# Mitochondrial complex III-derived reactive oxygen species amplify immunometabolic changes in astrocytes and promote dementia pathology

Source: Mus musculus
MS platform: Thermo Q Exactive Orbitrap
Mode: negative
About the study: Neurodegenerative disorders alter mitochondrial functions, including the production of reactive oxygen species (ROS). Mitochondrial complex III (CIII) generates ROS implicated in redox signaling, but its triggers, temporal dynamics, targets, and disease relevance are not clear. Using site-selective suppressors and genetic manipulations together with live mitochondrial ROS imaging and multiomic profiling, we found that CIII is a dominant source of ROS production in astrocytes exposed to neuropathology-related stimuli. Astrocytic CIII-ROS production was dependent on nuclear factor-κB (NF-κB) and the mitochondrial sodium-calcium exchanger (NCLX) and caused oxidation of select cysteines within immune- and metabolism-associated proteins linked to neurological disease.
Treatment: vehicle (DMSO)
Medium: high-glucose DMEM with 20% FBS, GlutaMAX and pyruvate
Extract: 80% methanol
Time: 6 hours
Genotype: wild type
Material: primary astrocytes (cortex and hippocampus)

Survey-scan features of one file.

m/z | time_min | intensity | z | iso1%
135.020 | 0.44 | 5.0e5 | 1 | 7
83.025 | 1.02 | 1.4e6 | - | -
155.002 | 1.04 | 8.2e5 | - | -
155.002 | 1.35 | 7.3e5 | - | -
155.002 | 1.49 | 7.4e5 | - | -
473.282 | 1.75 | 9.1e5 | 1 | 32
132.057 | 1.85 | 1.5e6 | - | -
97.041 | 1.85 | 1.1e6 | - | -
273.127 | 1.89 | 1.6e6 | 2 | 27
265.147 | 1.89 | 1.4e6 | 1 | 13
329.248 | 1.89 | 1.2e6 | 1 | 23
331.264 | 1.89 | 1.1e6 | 1 | 24
431.220 | 1.89 | 6.8e5 | 1 | 27
283.264 | 1.91 | 9.1e6 | 1 | 20
303.232 | 1.91 | 6.4e6 | 1 | 22
395.243 | 1.91 | 3.0e6 | 1 | 23
327.232 | 1.91 | 2.5e6 | 1 | 23
128.035 | 1.91 | 1.7e6 | - | -
305.248 | 1.91 | 1.1e6 | 1 | 23
281.248 | 1.93 | 6.8e6 | 1 | 20
83.025 | 1.93 | 3.3e6 | - | -
279.233 | 1.95 | 1.8e6 | 1 | 20
85.004 | 1.95 | 5.8e5 | - | -
141.017 | 1.97 | 1.8e6 | - | -
109.041 | 1.99 | 2.9e6 | 1 | 4
124.051 | 1.99 | 2.9e6 | 1 | 5
132.057 | 1.99 | 2.4e6 | 1 | 7
107.036 | 1.99 | 1.6e6 | - | -
148.051 | 1.99 | 1.5e6 | 1 | 8
120.057 | 1.99 | 1.5e6 | 1 | 5
136.051 | 1.99 | 1.4e6 | 1 | 5
121.052 | 1.99 | 1.4e6 | - | -
163.062 | 1.99 | 1.3e6 | 1 | 8
145.052 | 1.99 | 1.3e6 | 1 | 6
123.056 | 1.99 | 1.3e6 | 1 | 6
150.067 | 1.99 | 1.2e6 | 1 | 8
133.052 | 1.99 | 1.1e6 | - | -
134.036 | 1.99 | 9.7e5 | 1 | 7
118.041 | 1.99 | 9.4e5 | - | -
147.067 | 1.99 | 9.2e5 | 1 | 9
171.067 | 1.99 | 8.9e5 | - | -
177.078 | 1.99 | 8.7e5 | 1 | 8
134.072 | 1.99 | 8.6e5 | - | -
159.067 | 1.99 | 8.5e5 | - | -
138.067 | 1.99 | 8.4e5 | - | -
105.046 | 1.99 | 8.1e5 | - | -
122.036 | 1.99 | 8.1e5 | - | -
135.067 | 1.99 | 8.1e5 | - | -
175.062 | 1.99 | 7.7e5 | - | -
130.041 | 1.99 | 7.5e5 | - | -
157.052 | 1.99 | 6.7e5 | - | -
92.025 | 1.99 | 6.7e5 | - | -
162.067 | 1.99 | 6.3e5 | - | -
173.083 | 1.99 | 6.2e5 | - | -
189.078 | 1.99 | 5.3e5 | - | -
131.036 | 1.99 | 5.2e5 | - | -
106.041 | 2.01 | 6.6e6 | 1 | 5
91.030 | 2.01 | 1.3e6 | - | -
82.041 | 2.01 | 8.3e5 | - | -
108.057 | 2.01 | 6.5e5 | - | -
95.025 | 2.01 | 5.7e5 | - | -
255.233 | 2.03 | 1.4e7 | 1 | 17
253.217 | 2.03 | 2.0e6 | 1 | 18
239.129 | 2.05 | 9.4e5 | 1 | 13
241.217 | 2.05 | 6.5e5 | 1 | 15
227.201 | 2.07 | 1.8e6 | 1 | 19
112.999 | 2.07 | 9.5e5 | - | -
155.002 | 2.07 | 7.2e5 | - | -
199.170 | 2.17 | 1.6e6 | 1 | 12
554.345 | 2.23 | 8.9e5 | 1 | 29
171.139 | 2.32 | 5.5e5 | 1 | 12
141.017 | 2.36 | 2.1e6 | - | -
157.123 | 2.42 | 9.7e5 | 1 | 10
155.002 | 2.42 | 6.6e5 | - | -
155.002 | 2.59 | 6.1e5 | - | -
187.007 | 2.66 | 1.3e6 | 1 | 8
143.107 | 2.66 | 6.5e5 | - | -
128.035 | 2.77 | 1.4e6 | - | -
141.017 | 2.87 | 2.3e6 | - | -
242.176 | 2.90 | 8.3e5 | 1 | 14
132.057 | 2.96 | 9.5e5 | 1 | 8
112.985 | 3.15 | 1.6e7 | 1 | 2
128.035 | 3.24 | 1.4e6 | - | -
129.056 | 3.40 | 3.0e6 | 1 | 7
112.999 | 3.40 | 8.7e5 | - | -
155.002 | 3.40 | 5.9e5 | - | -
155.002 | 3.49 | 5.7e5 | - | -
155.002 | 3.66 | 5.9e5 | - | -
155.002 | 3.73 | 5.9e5 | - | -
155.002 | 3.94 | 5.5e5 | - | -
106.041 | 4.09 | 3.1e6 | - | -
155.002 | 4.12 | 5.4e5 | - | -
168.066 | 4.20 | 2.9e6 | 1 | 9
353.048 | 4.46 | 8.0e6 | 1 | 20
155.002 | 4.59 | 5.1e5 | - | -
111.020 | 4.72 | 1.2e6 | 1 | 6
178.051 | 5.29 | 1.7e6 | 1 | 10
132.057 | 5.57 | 1.5e6 | 1 | 7
107.036 | 5.57 | 9.9e5 | - | -
145.052 | 5.57 | 8.9e5 | - | -
